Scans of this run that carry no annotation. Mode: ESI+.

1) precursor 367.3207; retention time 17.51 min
349.2430 <0.224>; 293.1964 <1.000>; 275.1879 <0.570>; 191.0795 <0.098>; 179.0216 <0.074>; 177.1408 <0.117>; 163.0278 <0.175>; 149.0032 <0.271>; 137.0146 <0.104>; 134.9983 <0.381>; 122.9689 <0.233>; 120.9755 <0.305>; 110.9501 <0.154>; 108.9670 <0.320>; 106.9461 <0.127>; 96.9478 <0.199>; 94.9196 <0.349>; 92.9328 <0.103>

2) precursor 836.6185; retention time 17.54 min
819.6469 <0.176>; 818.9344 <0.098>; 777.5417 <1.000>; 776.3409 <0.557>; 774.4562 <0.130>; 752.0701 <0.107>; 674.5682 <0.454>; 672.7033 <0.124>; 656.5673 <0.213>; 653.6505 <0.076>; 651.2718 <0.174>; 632.4974 <0.056>; 552.3817 <0.095>; 530.6477 <0.063>; 497.5406 <0.057>; 484.3896 <0.078>; 462.2697 <0.120>; 451.4775 <0.146>

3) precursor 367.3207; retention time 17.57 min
349.2361 <0.199>; 293.1755 <1.000>; 275.1808 <0.543>; 205.0600 <0.070>; 191.0756 <0.095>; 177.0962 <0.100>; 163.0429 <0.163>; 149.0352 <0.264>; 137.0213 <0.112>; 134.9967 <0.373>; 122.9833 <0.217>; 120.9707 <0.299>; 110.9473 <0.153>; 108.9653 <0.329>; 106.9429 <0.132>; 96.9432 <0.204>; 94.9346 <0.362>; 93.0113 <0.090>

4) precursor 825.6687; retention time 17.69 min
807.6461 <0.160>; 766.4559 <1.000>; 713.3829 <0.115>; 693.4185 <0.060>; 663.5528 <0.264>; 656.5939 <0.288>; 655.5002 <0.067>; 645.5972 <0.196>; 599.4807 <0.210>; 571.5253 <0.167>; 569.4605 <0.320>; 547.1804 <0.127>; 543.3793 <0.086>; 523.8210 <0.088>; 520.5594 <0.108>; 199.1440 <0.105>; 185.1543 <0.374>; 184.0732 <0.422>

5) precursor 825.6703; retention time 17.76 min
807.6622 <0.283>; 766.4037 <1.000>; 765.4297 <0.302>; 757.6281 <0.244>; 749.1790 <0.092>; 663.6854 <0.128>; 656.6022 <0.100>; 645.5414 <0.431>; 644.7943 <0.333>; 597.2700 <0.076>; 571.3881 <0.245>; 551.4575 <0.216>; 544.6381 <0.087>; 543.4063 <0.142>; 538.3619 <0.071>; 211.2194 <0.073>; 185.0918 <0.208>; 183.9383 <0.751>

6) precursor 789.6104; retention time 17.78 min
645.4129 <1.000>; 644.7890 <0.025>; 623.4875 <0.090>; 535.3780 <0.036>; 534.0514 <0.042>; 533.3051 <0.599>; 511.3921 <0.060>; 509.2761 <0.307>; 487.3620 <0.026>; 485.3076 <0.204>; 461.2550 <0.224>; 439.3911 <0.092>; 351.1393 <0.219>; 337.3308 <0.025>; 283.1680 <0.029>; 186.0099 <0.106>; 184.9802 <0.287>; 183.9696 <0.983>

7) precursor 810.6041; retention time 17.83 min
793.3793 <0.080>; 792.4397 <0.028>; 751.4037 <0.554>; 750.4617 <0.239>; 648.4832 <0.078>; 632.6584 <0.066>; 630.4781 <0.320>; 627.6889 <0.026>; 511.2069 <0.053>; 488.4539 <0.045>; 465.3813 <0.225>; 464.2308 <0.059>; 463.4447 <0.040>; 384.2036 <0.027>; 367.2519 <0.024>; 311.1560 <0.032>; 264.2014 <0.064>; 183.9980 <1.000>

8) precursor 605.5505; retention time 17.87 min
587.4918 <0.125>; 586.4531 <0.336>; 575.4380 <0.024>; 574.4079 <0.053>; 531.4506 <0.022>; 341.3071 <0.064>; 340.3993 <0.057>; 321.2041 <0.023>; 293.2311 <0.041>; 282.2211 <0.057>; 275.2450 <0.017>; 267.0533 <0.035>; 265.2307 <0.321>; 264.2104 <1.000>; 252.2383 <0.024>; 247.1821 <0.066>; 150.9098 <0.015>; 149.0312 <0.024>

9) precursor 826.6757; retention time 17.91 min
808.5906 <0.341>; 782.4655 <0.151>; 780.5706 <0.096>; 767.3725 <1.000>; 766.4335 <0.159>; 758.5029 <0.097>; 657.6755 <0.365>; 646.5017 <0.081>; 627.6088 <0.579>; 572.8566 <0.097>; 570.3532 <0.183>; 544.4056 <0.097>; 491.4018 <0.094>; 470.3620 <0.138>; 465.1707 <0.215>; 327.2245 <0.101>; 311.2281 <0.083>; 185.0898 <0.214>

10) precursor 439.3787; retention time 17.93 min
295.2622 <0.032>; 239.0644 <0.767>; 238.2069 <0.122>; 237.1189 <0.063>; 221.1082 <0.111>; 219.0457 <0.035>; 202.1316 <0.037>; 201.0400 <0.043>; 165.0135 <0.099>; 150.9877 <0.099>; 139.0983 <0.049>; 137.0240 <0.175>; 135.0967 <0.034>; 126.9366 <1.000>; 124.9537 <0.091>; 122.9739 <0.316>; 111.0715 <0.052>; 108.9331 <0.417>

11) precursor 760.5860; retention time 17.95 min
743.4839 <0.195>; 742.5347 <0.062>; 725.4913 <0.010>; 599.5231 <0.093>; 598.4671 <0.030>; 504.3118 <0.012>; 487.3236 <0.032>; 465.4088 <0.017>; 463.3562 <0.053>; 440.4621 <0.016>; 439.2943 <0.193>; 438.3898 <0.031>; 437.2848 <0.038>; 287.1431 <0.082>; 269.2298 <0.036>; 201.1223 <0.016>; 183.9493 <1.000>

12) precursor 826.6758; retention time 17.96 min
814.9542 <0.178>; 809.5846 <0.339>; 775.6912 <0.128>; 767.4114 <1.000>; 728.5399 <0.263>; 646.5213 <0.376>; 627.5577 <0.901>; 596.8625 <0.188>; 572.5946 <0.225>; 571.5068 <0.151>; 569.4665 <0.218>; 544.4559 <0.309>; 475.7262 <0.178>; 465.3199 <0.243>; 430.4421 <0.197>; 313.3474 <0.388>; 265.2279 <0.248>; 185.0812 <0.196>

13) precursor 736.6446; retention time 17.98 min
719.5490 <0.243>; 718.7821 <0.024>; 701.5308 <0.043>; 575.5706 <1.000>; 574.5003 <0.105>; 467.3743 <0.019>; 465.3662 <0.382>; 464.3443 <0.125>; 463.3217 <0.719>; 441.3653 <0.016>; 439.3315 <0.697>; 438.3453 <0.060>; 437.3735 <0.130>; 319.3692 <0.028>; 313.2611 <0.017>; 263.2574 <0.047>; 185.0598 <0.034>; 184.1112 <0.065>

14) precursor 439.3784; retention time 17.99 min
295.1722 <0.031>; 239.0513 <0.668>; 238.1750 <0.095>; 237.2095 <0.042>; 221.0991 <0.112>; 201.0165 <0.032>; 165.0082 <0.049>; 150.9879 <0.092>; 138.9142 <0.048>; 137.0317 <0.169>; 134.9723 <0.034>; 126.9361 <1.000>; 125.0876 <0.061>; 122.9989 <0.239>; 122.0298 <0.019>; 121.0658 <0.025>; 110.9972 <0.055>; 108.9484 <0.480>

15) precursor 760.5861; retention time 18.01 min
743.4899 <0.282>; 742.5113 <0.076>; 725.5645 <0.023>; 599.5348 <0.155>; 598.4633 <0.027>; 496.2809 <0.015>; 489.2913 <0.012>; 487.3283 <0.049>; 465.3155 <0.020>; 463.2916 <0.065>; 439.3213 <0.281>; 438.3026 <0.050>; 437.2812 <0.037>; 313.2369 <0.018>; 287.1617 <0.105>; 269.1221 <0.051>; 203.1534 <0.014>; 183.9734 <1.000>

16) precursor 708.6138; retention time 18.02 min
691.4800 <0.217>; 690.7429 <0.014>; 663.2996 <0.159>; 575.4421 <0.071>; 547.3747 <1.000>; 465.4798 <0.215>; 463.3082 <0.576>; 439.4672 <0.041>; 437.3320 <0.841>; 435.3220 <0.041>; 411.3059 <0.402>; 409.4277 <0.045>; 263.2273 <0.041>; 217.0291 <0.012>; 201.1239 <0.023>

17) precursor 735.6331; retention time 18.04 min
718.4531 <0.726>; 700.4268 <0.156>; 574.4185 <1.000>; 573.4627 <0.230>; 476.0095 <0.016>; 466.2694 <0.090>; 464.2570 <0.599>; 463.3426 <0.363>; 462.5112 <0.040>; 461.4562 <0.028>; 440.6524 <0.028>; 440.0946 <0.043>; 439.2982 <0.024>; 438.3044 <0.247>; 437.3263 <0.121>; 262.2442 <0.021>; 185.0783 <0.070>; 183.9573 <0.356>

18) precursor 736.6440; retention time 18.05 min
719.3845 <0.303>; 701.5361 <0.057>; 575.5231 <1.000>; 574.5036 <0.113>; 573.6638 <0.025>; 467.5478 <0.024>; 466.2411 <0.012>; 465.3217 <0.333>; 464.3361 <0.108>; 463.3197 <0.631>; 441.3996 <0.016>; 440.2888 <0.014>; 439.2961 <0.464>; 438.4060 <0.055>; 437.3182 <0.100>; 319.3794 <0.018>; 263.2587 <0.037>; 184.0883 <0.035>

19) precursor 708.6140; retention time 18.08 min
691.4132 <0.212>; 663.3615 <0.179>; 662.6159 <0.027>; 575.4833 <0.050>; 547.4027 <1.000>; 465.3725 <0.187>; 463.3203 <0.500>; 439.3788 <0.025>; 437.2772 <0.885>; 435.4585 <0.034>; 411.2375 <0.445>; 409.3754 <0.038>; 319.3948 <0.011>; 263.2060 <0.018>; 201.2438 <0.012>

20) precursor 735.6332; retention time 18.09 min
718.5307 <0.509>; 717.9444 <0.076>; 700.3250 <0.062>; 574.5444 <1.000>; 573.3898 <0.343>; 466.2882 <0.083>; 465.4218 <0.035>; 464.4010 <0.692>; 463.2657 <0.349>; 462.3260 <0.051>; 461.4049 <0.049>; 440.4550 <0.149>; 439.4371 <0.039>; 438.3620 <0.226>; 437.2660 <0.195>; 262.2351 <0.034>; 261.3088 <0.037>; 184.0432 <0.405>

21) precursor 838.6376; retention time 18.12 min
821.5753 <0.219>; 820.5782 <0.656>; 780.5509 <0.156>; 779.5034 <0.453>; 778.4205 <1.000>; 677.7197 <0.117>; 676.5515 <0.159>; 658.5668 <0.129>; 657.5398 <0.181>; 653.5538 <0.370>; 652.5327 <0.315>; 552.3677 <0.299>; 526.3710 <0.237>; 524.3493 <0.144>; 506.5366 <0.160>; 491.4553 <0.105>; 463.4302 <0.112>; 312.3846 <0.113>

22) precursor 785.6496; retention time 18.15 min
768.4756 <0.576>; 750.4901 <0.061>; 624.4208 <0.344>; 623.4557 <0.090>; 512.3248 <0.191>; 511.2719 <0.082>; 464.3354 <0.196>; 463.3623 <0.123>; 440.3213 <1.000>; 439.3184 <0.871>; 312.2220 <0.168>; 311.2065 <0.219>; 294.2166 <0.093>; 293.1693 <0.122>; 269.1049 <0.047>; 227.0201 <0.038>; 201.0092 <0.046>; 184.0232 <0.055>

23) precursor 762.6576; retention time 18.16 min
745.4429 <1.000>; 744.4963 <0.101>; 727.5967 <0.094>; 601.4379 <0.751>; 600.4373 <0.109>; 489.3523 <0.119>; 465.3491 <0.310>; 464.2979 <0.079>; 463.3319 <0.308>; 441.3254 <0.247>; 440.3602 <0.385>; 439.3117 <0.224>; 289.1935 <0.060>; 288.2340 <0.088>; 287.2633 <0.096>; 186.0939 <0.073>; 184.9575 <0.174>; 183.9848 <0.885>

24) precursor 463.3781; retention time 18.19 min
389.2831 <0.210>; 319.1893 <1.000>; 263.1431 <0.969>; 245.1689 <0.406>; 201.0536 <0.376>; 189.0398 <0.175>; 177.1500 <0.181>; 175.0661 <0.296>; 163.0310 <0.262>; 161.0413 <0.245>; 149.0114 <0.268>; 146.9872 <0.175>; 134.9720 <0.293>; 132.9754 <0.173>; 126.9566 <0.496>; 122.9853 <0.156>; 120.9709 <0.290>; 108.9711 <0.185>

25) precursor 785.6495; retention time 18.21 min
768.5374 <0.482>; 767.9449 <0.135>; 624.4310 <0.307>; 623.4695 <0.086>; 512.3202 <0.147>; 511.3337 <0.099>; 464.3135 <0.145>; 463.3026 <0.127>; 440.3551 <1.000>; 439.3527 <0.938>; 312.1608 <0.154>; 311.1777 <0.211>; 294.1693 <0.111>; 293.1602 <0.160>; 287.1209 <0.044>; 269.1525 <0.039>; 227.1350 <0.037>; 184.0610 <0.050>

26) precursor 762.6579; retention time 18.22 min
745.4497 <1.000>; 727.5627 <0.087>; 601.5426 <0.767>; 600.5182 <0.110>; 489.3214 <0.113>; 488.3983 <0.054>; 465.3348 <0.263>; 464.3583 <0.065>; 463.3386 <0.350>; 441.2974 <0.219>; 440.3614 <0.340>; 439.3037 <0.159>; 289.1812 <0.055>; 288.2292 <0.058>; 287.2179 <0.090>; 185.9538 <0.061>; 184.9910 <0.136>; 183.9502 <0.700>

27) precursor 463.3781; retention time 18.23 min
389.2767 <0.162>; 319.1947 <1.000>; 263.1208 <0.957>; 245.1253 <0.426>; 201.0466 <0.319>; 189.0361 <0.160>; 177.0481 <0.149>; 175.0607 <0.263>; 163.0341 <0.275>; 161.0549 <0.237>; 149.0627 <0.238>; 147.1333 <0.158>; 135.0026 <0.223>; 132.9757 <0.214>; 126.9384 <0.447>; 120.9568 <0.296>; 118.9632 <0.155>; 108.9555 <0.177>

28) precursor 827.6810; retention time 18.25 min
809.6010 <0.223>; 768.5502 <1.000>; 759.6799 <0.123>; 739.6862 <0.113>; 715.8158 <0.225>; 599.5948 <0.354>; 589.3238 <0.111>; 571.5300 <0.205>; 547.3213 <0.112>; 545.4924 <0.120>; 544.9570 <0.160>; 529.2241 <0.129>; 517.4070 <0.179>; 499.1471 <0.122>; 487.4598 <0.251>; 451.4401 <0.265>; 343.2771 <0.245>; 252.1380 <0.157>

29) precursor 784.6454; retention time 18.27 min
767.4993 <0.313>; 749.5566 <0.026>; 623.4425 <0.215>; 511.3641 <0.153>; 487.2880 <0.027>; 463.3131 <0.148>; 439.2975 <1.000>; 367.1819 <0.016>; 313.2078 <0.039>; 311.1912 <0.197>; 293.1465 <0.137>; 287.1696 <0.022>; 283.2072 <0.019>; 269.1966 <0.036>; 227.1237 <0.029>; 213.0798 <0.016>; 211.1338 <0.017>; 201.0579 <0.026>

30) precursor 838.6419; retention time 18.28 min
821.6752 <0.512>; 820.5844 <0.731>; 802.7939 <0.149>; 780.6023 <0.181>; 779.5921 <0.343>; 778.5435 <1.000>; 677.4740 <0.225>; 676.5815 <0.281>; 653.5528 <0.340>; 652.4380 <0.226>; 554.3594 <0.228>; 552.4840 <0.209>; 526.3394 <0.150>; 525.4451 <0.165>; 493.4562 <0.249>; 492.4739 <0.202>; 491.3444 <0.217>; 463.4801 <0.159>

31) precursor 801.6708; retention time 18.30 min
784.5922 <0.055>; 755.5653 <0.034>; 743.2598 <0.047>; 741.6436 <0.051>; 660.4634 <0.171>; 657.4237 <0.161>; 632.8040 <0.048>; 573.5035 <0.076>; 547.5449 <0.029>; 545.4599 <0.129>; 533.4035 <0.089>; 519.2269 <0.026>; 473.5548 <0.054>; 463.4428 <0.048>; 451.3773 <0.026>; 247.1552 <0.047>; 185.1027 <0.100>; 183.9556 <1.000>

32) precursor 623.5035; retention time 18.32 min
367.2781 <0.226>; 337.2139 <0.456>; 313.2156 <1.000>; 293.1523 <0.218>; 239.0974 <0.150>; 223.1418 <0.109>; 213.1380 <0.106>; 211.1080 <0.123>; 201.0522 <0.121>; 199.1472 <0.121>; 185.0707 <0.101>; 182.9799 <0.119>; 181.0740 <0.109>; 170.9628 <0.137>; 169.0675 <0.139>; 159.0111 <0.126>; 157.0683 <0.106>; 155.0468 <0.107>

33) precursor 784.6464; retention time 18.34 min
767.4884 <0.292>; 749.4808 <0.026>; 623.4030 <0.189>; 511.2887 <0.165>; 487.3261 <0.023>; 465.3134 <0.015>; 463.3016 <0.134>; 439.3235 <1.000>; 367.1745 <0.015>; 313.1784 <0.035>; 311.2058 <0.188>; 293.1546 <0.134>; 287.1271 <0.025>; 283.1859 <0.015>; 269.1409 <0.035>; 227.0826 <0.032>; 213.0416 <0.015>; 201.0738 <0.034>

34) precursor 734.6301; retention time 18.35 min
717.5237 <0.447>; 699.5312 <0.136>; 591.4791 <0.017>; 573.4295 <1.000>; 503.5000 <0.027>; 499.4121 <0.017>; 465.0309 <0.024>; 463.3464 <0.643>; 461.4483 <0.131>; 439.3127 <0.180>; 437.1816 <0.314>; 435.3897 <0.019>; 327.1731 <0.016>; 301.3624 <0.032>; 283.3344 <0.036>; 261.0581 <0.029>; 243.1640 <0.015>; 183.8629 <0.144>

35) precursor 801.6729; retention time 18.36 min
784.4823 <0.025>; 783.6373 <0.032>; 755.5795 <0.064>; 660.6439 <0.028>; 657.5297 <0.150>; 632.6458 <0.048>; 573.6620 <0.069>; 545.4939 <0.099>; 533.2577 <0.155>; 519.5462 <0.058>; 511.2785 <0.032>; 475.3705 <0.023>; 473.4120 <0.108>; 463.5133 <0.053>; 461.4045 <0.024>; 225.1954 <0.027>; 185.0762 <0.167>; 183.9676 <1.000>

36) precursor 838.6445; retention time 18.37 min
821.6608 <0.837>; 820.7307 <1.000>; 779.6930 <0.188>; 778.5295 <0.626>; 677.5877 <0.353>; 676.6901 <0.353>; 653.5876 <0.679>; 600.3902 <0.191>; 581.5859 <0.563>; 573.3881 <0.337>; 554.1627 <0.390>; 552.4654 <0.175>; 492.5247 <0.235>; 491.5645 <0.621>; 465.4821 <0.352>; 463.4112 <0.396>; 312.3733 <0.261>; 311.2568 <0.474>

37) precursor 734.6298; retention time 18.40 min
717.5284 <0.501>; 716.4910 <0.046>; 699.3215 <0.091>; 577.4105 <0.030>; 573.4497 <1.000>; 517.1661 <0.025>; 478.0926 <0.041>; 463.4000 <0.924>; 461.7839 <0.024>; 461.2834 <0.095>; 439.1854 <0.193>; 437.2111 <0.196>; 418.3028 <0.038>; 269.2525 <0.017>; 261.0881 <0.048>; 243.2233 <0.056>; 201.1413 <0.018>; 183.9725 <0.188>

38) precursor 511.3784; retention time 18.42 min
367.1427 <0.229>; 293.1226 <0.306>; 211.0322 <0.194>; 209.0549 <0.178>; 201.0508 <1.000>; 198.9580 <0.179>; 187.1110 <0.160>; 184.9892 <0.250>; 183.0703 <0.196>; 173.0698 <0.202>; 171.1086 <0.194>; 156.9917 <0.212>; 146.9641 <0.201>; 145.0350 <0.209>; 142.9379 <0.227>; 140.9627 <0.198>; 130.9905 <0.323>; 128.9934 <0.257>

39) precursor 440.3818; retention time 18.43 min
239.9967 <0.573>; 239.0027 <0.532>; 222.0977 <0.075>; 221.1063 <0.067>; 164.9988 <0.054>; 150.9821 <0.084>; 139.0633 <0.063>; 138.0239 <0.074>; 136.9915 <0.188>; 127.9548 <0.327>; 126.9470 <1.000>; 126.0252 <0.054>; 125.0246 <0.065>; 124.0536 <0.098>; 122.9907 <0.314>; 111.0433 <0.059>; 109.9646 <0.179>; 108.9614 <0.476>

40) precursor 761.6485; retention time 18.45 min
744.4554 <1.000>; 726.6874 <0.074>; 600.4935 <0.324>; 599.5219 <0.054>; 488.2445 <0.116>; 487.2968 <0.125>; 465.3334 <0.044>; 464.3115 <0.118>; 463.3055 <0.066>; 440.3165 <0.774>; 439.3035 <0.706>; 288.2541 <0.111>; 287.0962 <0.260>; 270.1620 <0.082>; 269.2017 <0.164>; 203.1429 <0.063>; 185.0012 <0.147>; 183.9571 <0.865>

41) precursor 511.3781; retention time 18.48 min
367.3217 <0.249>; 293.1316 <0.379>; 211.0959 <0.235>; 201.0406 <1.000>; 199.0566 <0.191>; 197.0567 <0.183>; 185.0207 <0.263>; 183.0093 <0.203>; 180.9671 <0.175>; 173.1306 <0.196>; 170.9888 <0.278>; 169.0141 <0.274>; 159.0046 <0.211>; 157.0091 <0.271>; 145.0655 <0.285>; 142.9837 <0.190>; 130.9762 <0.269>; 128.9362 <0.250>

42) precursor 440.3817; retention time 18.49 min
240.0759 <0.402>; 239.0674 <0.686>; 222.0996 <0.063>; 221.0942 <0.096>; 166.1182 <0.038>; 165.0414 <0.091>; 152.0970 <0.032>; 151.0124 <0.108>; 137.9672 <0.054>; 136.9768 <0.155>; 127.9392 <0.314>; 126.9193 <1.000>; 124.9859 <0.097>; 123.9691 <0.102>; 122.9678 <0.299>; 110.9931 <0.069>; 109.9454 <0.143>; 108.9553 <0.502>

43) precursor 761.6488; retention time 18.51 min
744.4681 <1.000>; 726.7192 <0.052>; 600.4495 <0.603>; 599.4255 <0.113>; 488.3205 <0.192>; 487.2836 <0.120>; 466.4031 <0.062>; 464.2879 <0.136>; 463.3380 <0.060>; 462.3894 <0.073>; 440.3130 <0.827>; 439.3100 <0.634>; 288.1818 <0.180>; 287.1191 <0.345>; 270.2096 <0.081>; 269.1190 <0.105>; 185.0381 <0.111>; 183.9462 <0.668>

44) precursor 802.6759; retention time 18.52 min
776.4106 <0.072>; 756.4560 <0.267>; 743.4022 <0.084>; 658.5453 <0.450>; 546.3218 <0.314>; 545.1876 <0.201>; 534.4448 <0.184>; 533.4046 <0.101>; 520.3498 <0.076>; 502.7691 <0.093>; 479.2310 <0.096>; 474.4738 <0.350>; 467.4016 <0.108>; 440.4908 <0.118>; 264.2180 <0.390>; 186.0511 <0.086>; 184.9566 <0.089>; 184.0146 <1.000>

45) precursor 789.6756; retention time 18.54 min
772.4971 <0.053>; 771.6050 <0.088>; 645.4387 <1.000>; 644.9375 <0.035>; 627.5129 <0.044>; 623.4576 <0.107>; 533.3270 <0.960>; 511.3874 <0.093>; 509.2669 <0.115>; 485.2787 <0.060>; 468.3361 <0.043>; 467.2763 <0.058>; 466.4558 <0.039>; 461.2646 <0.405>; 439.3375 <0.115>; 351.1205 <0.354>; 184.9629 <0.082>; 183.9425 <0.532>

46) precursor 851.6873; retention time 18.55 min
833.7786 <0.217>; 805.5130 <0.724>; 791.7903 <0.232>; 783.6428 <0.185>; 671.3174 <0.126>; 623.5167 <0.465>; 597.5182 <0.520>; 595.4875 <0.440>; 577.4922 <0.652>; 576.4672 <0.110>; 569.4717 <0.219>; 559.5472 <0.085>; 551.6341 <0.092>; 514.3277 <0.077>; 511.5721 <0.438>; 469.4115 <0.106>; 439.3571 <0.873>; 367.2160 <1.000>

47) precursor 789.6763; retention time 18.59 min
772.5020 <0.124>; 771.4017 <0.086>; 645.3821 <0.994>; 627.4232 <0.067>; 623.4642 <0.121>; 533.2760 <1.000>; 511.3100 <0.073>; 509.2809 <0.089>; 485.2384 <0.043>; 468.3291 <0.051>; 467.3213 <0.096>; 466.2974 <0.044>; 461.3108 <0.415>; 441.3290 <0.033>; 439.3187 <0.143>; 351.2032 <0.343>; 184.9766 <0.081>; 183.9588 <0.538>

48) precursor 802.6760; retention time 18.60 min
784.9546 <0.154>; 784.2238 <0.145>; 759.7690 <0.129>; 658.4088 <0.204>; 590.2374 <0.141>; 574.5048 <0.264>; 546.5250 <0.264>; 524.6363 <0.377>; 519.4027 <0.119>; 474.4162 <0.409>; 462.5063 <0.148>; 453.1284 <0.151>; 438.4120 <0.173>; 399.1003 <0.254>; 365.3185 <0.102>; 225.9570 <0.149>; 184.9957 <0.287>; 183.9845 <1.000>

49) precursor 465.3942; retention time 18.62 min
391.2679 <0.083>; 321.2078 <0.128>; 320.1755 <0.100>; 265.1731 <1.000>; 264.1730 <0.086>; 263.1917 <0.048>; 247.1487 <0.214>; 201.0580 <0.096>; 177.0428 <0.053>; 162.9981 <0.093>; 151.0560 <0.062>; 149.0438 <0.120>; 136.9354 <0.052>; 135.0125 <0.237>; 126.9203 <0.371>; 122.9991 <0.066>; 120.9467 <0.147>; 108.9648 <0.134>

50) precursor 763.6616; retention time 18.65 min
746.4294 <1.000>; 728.4548 <0.169>; 619.4204 <0.220>; 602.4263 <0.947>; 601.4769 <0.153>; 509.4358 <0.098>; 507.2695 <0.099>; 490.2238 <0.115>; 466.4119 <0.332>; 465.4342 <0.142>; 464.3297 <0.278>; 463.3136 <0.271>; 442.3533 <0.171>; 441.2794 <0.326>; 440.3418 <0.311>; 439.3936 <0.147>; 289.0987 <0.109>; 183.9874 <0.344>

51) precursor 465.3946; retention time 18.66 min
391.2767 <0.085>; 321.2163 <0.132>; 320.1971 <0.087>; 265.1849 <1.000>; 264.1928 <0.058>; 247.1908 <0.265>; 201.0045 <0.078>; 177.0767 <0.051>; 171.0493 <0.050>; 165.1151 <0.046>; 163.0596 <0.092>; 150.9556 <0.062>; 149.0099 <0.141>; 134.9947 <0.196>; 126.9540 <0.367>; 122.9693 <0.066>; 120.9830 <0.168>; 108.9441 <0.138>

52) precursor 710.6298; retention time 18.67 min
693.5712 <0.157>; 692.9042 <0.046>; 665.4107 <0.024>; 608.4765 <0.015>; 577.5654 <0.015>; 549.4009 <1.000>; 548.5040 <0.028>; 467.4380 <0.018>; 466.3174 <0.020>; 465.2783 <0.290>; 464.5041 <0.022>; 439.2903 <0.434>; 438.2870 <0.036>; 437.3486 <0.648>; 413.3760 <0.029>; 412.4611 <0.028>; 411.3636 <0.168>; 218.0115 <0.015>

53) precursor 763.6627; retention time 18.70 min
746.4485 <1.000>; 728.5118 <0.127>; 619.4705 <0.139>; 602.4503 <0.887>; 601.4729 <0.350>; 507.3745 <0.115>; 489.3283 <0.124>; 466.3546 <0.348>; 465.3093 <0.184>; 464.3358 <0.361>; 463.2883 <0.233>; 442.3311 <0.226>; 441.2797 <0.332>; 440.3003 <0.328>; 439.3218 <0.157>; 289.2348 <0.105>; 288.1757 <0.096>; 184.0588 <0.417>

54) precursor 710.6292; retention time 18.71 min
693.3596 <0.161>; 665.2596 <0.010>; 577.4946 <0.017>; 549.3832 <1.000>; 548.4829 <0.035>; 465.2909 <0.339>; 464.3200 <0.016>; 439.2957 <0.460>; 438.3464 <0.038>; 437.2796 <0.640>; 413.4147 <0.015>; 412.3346 <0.015>; 411.2465 <0.171>

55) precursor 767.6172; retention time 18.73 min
749.4828 <0.135>; 623.4496 <0.947>; 622.3703 <0.269>; 601.5507 <0.082>; 511.3380 <0.623>; 510.2757 <0.260>; 509.2156 <0.095>; 487.3687 <0.102>; 485.3149 <0.127>; 463.3052 <0.096>; 462.3379 <0.083>; 461.2553 <0.101>; 439.2832 <0.814>; 367.1817 <0.124>; 313.2249 <0.100>; 311.1482 <1.000>; 293.1675 <0.297>; 283.1916 <0.103>

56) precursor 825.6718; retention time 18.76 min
807.7508 <0.433>; 790.8206 <0.197>; 766.7755 <0.124>; 766.0507 <0.171>; 765.5454 <0.170>; 645.7707 <0.160>; 644.7257 <0.647>; 617.7273 <0.058>; 571.5742 <0.248>; 569.4770 <1.000>; 513.4545 <0.049>; 499.7749 <0.116>; 457.5455 <0.054>; 445.4546 <0.064>; 345.2727 <0.059>; 271.0909 <0.048>; 220.9632 <0.159>

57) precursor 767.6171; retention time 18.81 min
749.4766 <0.092>; 623.4553 <0.874>; 622.4296 <0.162>; 601.4520 <0.070>; 511.3382 <0.622>; 510.3479 <0.210>; 487.3529 <0.132>; 485.2766 <0.171>; 463.3161 <0.081>; 462.3195 <0.104>; 461.3515 <0.073>; 439.3152 <0.597>; 367.1468 <0.163>; 313.2295 <0.086>; 311.1822 <1.000>; 293.2474 <0.290>; 283.1445 <0.099>; 227.1266 <0.077>

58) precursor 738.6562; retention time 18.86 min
721.4265 <0.133>; 577.4479 <1.000>; 576.4717 <0.251>; 575.4666 <0.050>; 467.4307 <0.126>; 466.3608 <0.116>; 465.3325 <0.810>; 464.3473 <0.321>; 463.3000 <0.117>; 441.3196 <0.192>; 440.3240 <0.281>; 439.3246 <0.359>; 438.3088 <0.068>; 437.2687 <0.023>; 314.2958 <0.011>; 265.1369 <0.012>; 264.1286 <0.013>; 263.1341 <0.022>

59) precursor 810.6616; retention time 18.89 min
793.6193 <0.151>; 751.9548 <0.050>; 751.4183 <0.181>; 649.5197 <0.212>; 630.6694 <0.026>; 575.7291 <0.024>; 511.2990 <0.092>; 465.3565 <1.000>; 313.1782 <0.024>; 311.0980 <0.192>; 309.0667 <0.030>; 293.2194 <0.111>; 283.1486 <0.028>; 265.1253 <0.045>; 247.2739 <0.042>; 227.2676 <0.056>; 209.0176 <0.034>; 184.0748 <0.110>

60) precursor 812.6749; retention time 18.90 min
795.5521 <0.836>; 777.7094 <0.067>; 651.4002 <0.324>; 528.4824 <0.062>; 524.3015 <0.064>; 513.4005 <0.162>; 491.5764 <0.052>; 467.3341 <0.803>; 466.3131 <0.332>; 465.3115 <0.487>; 322.2843 <0.062>; 313.2589 <0.054>; 312.2972 <0.114>; 311.2012 <0.210>; 293.2786 <0.121>; 227.1453 <0.070>; 225.0065 <0.052>; 183.9557 <1.000>

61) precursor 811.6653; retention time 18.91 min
794.4316 <0.538>; 752.5649 <0.086>; 650.4590 <0.215>; 649.2952 <0.092>; 512.2971 <0.212>; 511.3448 <0.121>; 466.4156 <1.000>; 465.3580 <0.825>; 340.0227 <0.043>; 312.1276 <0.162>; 311.1230 <0.120>; 294.3499 <0.068>; 293.2599 <0.047>; 254.1915 <0.042>; 212.0095 <0.041>; 198.9341 <0.046>; 185.0666 <0.070>; 183.9249 <0.156>

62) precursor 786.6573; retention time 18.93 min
769.4976 <1.000>; 751.5329 <0.110>; 625.4627 <0.495>; 624.4183 <0.076>; 513.3726 <0.190>; 512.3468 <0.090>; 487.3471 <0.179>; 465.3479 <0.961>; 441.3093 <0.248>; 440.3103 <0.559>; 439.3261 <0.517>; 313.1894 <0.133>; 312.2500 <0.111>; 311.1353 <0.096>; 294.1310 <0.102>; 287.1764 <0.213>; 269.1243 <0.088>; 183.9890 <0.258>

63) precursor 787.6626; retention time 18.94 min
770.4574 <1.000>; 626.4403 <0.439>; 625.4968 <0.131>; 514.3527 <0.117>; 513.3375 <0.093>; 488.3474 <0.122>; 487.3879 <0.087>; 466.3194 <0.646>; 465.3477 <0.485>; 442.3565 <0.100>; 441.3298 <0.155>; 440.3187 <0.320>; 439.3229 <0.193>; 288.2130 <0.096>; 287.1407 <0.137>; 269.2316 <0.082>; 184.9644 <0.087>; 183.9766 <0.378>

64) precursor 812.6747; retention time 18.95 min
795.4969 <1.000>; 651.4824 <0.455>; 650.6169 <0.183>; 513.4466 <0.148>; 511.4807 <0.122>; 489.0576 <0.069>; 467.3134 <0.664>; 466.4613 <0.293>; 465.8057 <0.113>; 465.2135 <0.395>; 313.3683 <0.123>; 311.9956 <0.077>; 311.2445 <0.120>; 294.2045 <0.113>; 293.1423 <0.210>; 229.1104 <0.100>; 185.0802 <0.066>; 183.9715 <0.963>

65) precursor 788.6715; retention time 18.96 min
771.4464 <0.537>; 770.4992 <0.479>; 627.4369 <0.236>; 626.3629 <0.237>; 514.3026 <0.094>; 489.4200 <0.067>; 488.3447 <0.126>; 467.3521 <0.360>; 466.3434 <0.494>; 465.3721 <0.321>; 441.3231 <0.112>; 440.3360 <0.133>; 439.3097 <0.117>; 314.1786 <0.065>; 288.1953 <0.088>; 287.1589 <0.143>; 269.1790 <0.084>; 183.9628 <1.000>

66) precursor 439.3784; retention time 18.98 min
295.2985 <0.029>; 257.2071 <0.018>; 239.0500 <0.752>; 238.1156 <0.015>; 237.0851 <0.012>; 221.0754 <0.083>; 220.1107 <0.017>; 178.9913 <0.020>; 165.0564 <0.089>; 150.9888 <0.077>; 145.0979 <0.012>; 138.9685 <0.043>; 136.9991 <0.161>; 126.9157 <1.000>; 124.9324 <0.065>; 122.9744 <0.292>; 110.9494 <0.046>; 108.9522 <0.469>

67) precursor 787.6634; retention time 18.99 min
770.5004 <1.000>; 752.4904 <0.063>; 626.4284 <0.451>; 625.3964 <0.085>; 514.4638 <0.100>; 488.3693 <0.106>; 487.3635 <0.078>; 466.2939 <0.659>; 465.2979 <0.458>; 441.3355 <0.120>; 440.3878 <0.267>; 439.2437 <0.132>; 314.2762 <0.056>; 313.2140 <0.068>; 288.1929 <0.109>; 287.1231 <0.180>; 269.1755 <0.072>; 183.9993 <0.309>

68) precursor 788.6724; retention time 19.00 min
771.4313 <0.589>; 770.3057 <0.097>; 753.5486 <0.060>; 627.4344 <0.219>; 626.4283 <0.133>; 489.3915 <0.086>; 488.2553 <0.076>; 487.2595 <0.077>; 467.3359 <0.350>; 466.2897 <0.248>; 465.3166 <0.172>; 441.3878 <0.098>; 440.3260 <0.097>; 439.2385 <0.057>; 288.2295 <0.069>; 287.1711 <0.125>; 269.2044 <0.056>; 183.9700 <1.000>

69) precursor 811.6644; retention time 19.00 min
794.4700 <0.222>; 752.5362 <0.224>; 650.5035 <0.318>; 513.6801 <0.051>; 512.2166 <0.191>; 511.2648 <0.175>; 466.2925 <1.000>; 465.3531 <0.681>; 463.5293 <0.053>; 312.0802 <0.075>; 311.3264 <0.141>; 294.1318 <0.090>; 293.1759 <0.138>; 266.1288 <0.043>; 215.1810 <0.090>; 209.0071 <0.040>; 201.2361 <0.099>; 184.0701 <0.132>

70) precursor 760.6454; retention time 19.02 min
743.4074 <0.403>; 725.5032 <0.031>; 599.4133 <0.227>; 487.2985 <0.196>; 465.4158 <0.019>; 463.3318 <0.026>; 461.3835 <0.011>; 439.3109 <1.000>; 313.1729 <0.041>; 287.1254 <0.296>; 269.1632 <0.135>; 259.1579 <0.019>; 203.0817 <0.045>; 201.0228 <0.031>; 185.0811 <0.011>; 183.9756 <0.033>

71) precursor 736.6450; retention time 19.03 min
719.3933 <0.122>; 701.6346 <0.020>; 575.4375 <1.000>; 465.3209 <0.319>; 463.3361 <0.783>; 439.3045 <0.648>; 437.3147 <0.129>; 319.1412 <0.011>; 313.2659 <0.014>; 263.0972 <0.071>; 245.1582 <0.023>; 201.0938 <0.014>

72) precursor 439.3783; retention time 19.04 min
313.3105 <0.015>; 295.1648 <0.032>; 256.9962 <0.021>; 239.0776 <0.771>; 237.1897 <0.017>; 221.0485 <0.096>; 201.0710 <0.022>; 179.0731 <0.020>; 165.1284 <0.064>; 150.9798 <0.124>; 138.9972 <0.035>; 136.9984 <0.180>; 135.0228 <0.014>; 126.9450 <1.000>; 124.9329 <0.095>; 122.9888 <0.246>; 110.9790 <0.070>; 108.9476 <0.495>

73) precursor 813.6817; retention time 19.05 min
796.5297 <1.000>; 795.5299 <0.303>; 652.5455 <0.380>; 651.4460 <0.336>; 514.3350 <0.097>; 513.4010 <0.118>; 511.2699 <0.106>; 491.3274 <0.113>; 468.3684 <0.670>; 467.3374 <0.917>; 466.3538 <0.414>; 465.3400 <0.371>; 464.3445 <0.091>; 313.1932 <0.131>; 312.1787 <0.103>; 311.1550 <0.183>; 185.0776 <0.098>; 183.9586 <0.656>

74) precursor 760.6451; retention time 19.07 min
743.3818 <0.404>; 725.5341 <0.026>; 599.4532 <0.236>; 487.3459 <0.178>; 465.3304 <0.024>; 463.3479 <0.019>; 461.3193 <0.011>; 439.3497 <1.000>; 313.2566 <0.051>; 287.1635 <0.318>; 269.1473 <0.152>; 259.2579 <0.026>; 213.1364 <0.011>; 203.0706 <0.044>; 201.0716 <0.032>; 187.0990 <0.011>; 185.1745 <0.011>; 183.9810 <0.030>

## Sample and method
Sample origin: Mus musculus
Mass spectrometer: LTQ-FT Thermo Scientific
Method: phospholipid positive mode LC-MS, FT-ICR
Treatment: fed high-fat diet
Genotype: wild type
Material: hepatocyte lipid droplets
Dataset: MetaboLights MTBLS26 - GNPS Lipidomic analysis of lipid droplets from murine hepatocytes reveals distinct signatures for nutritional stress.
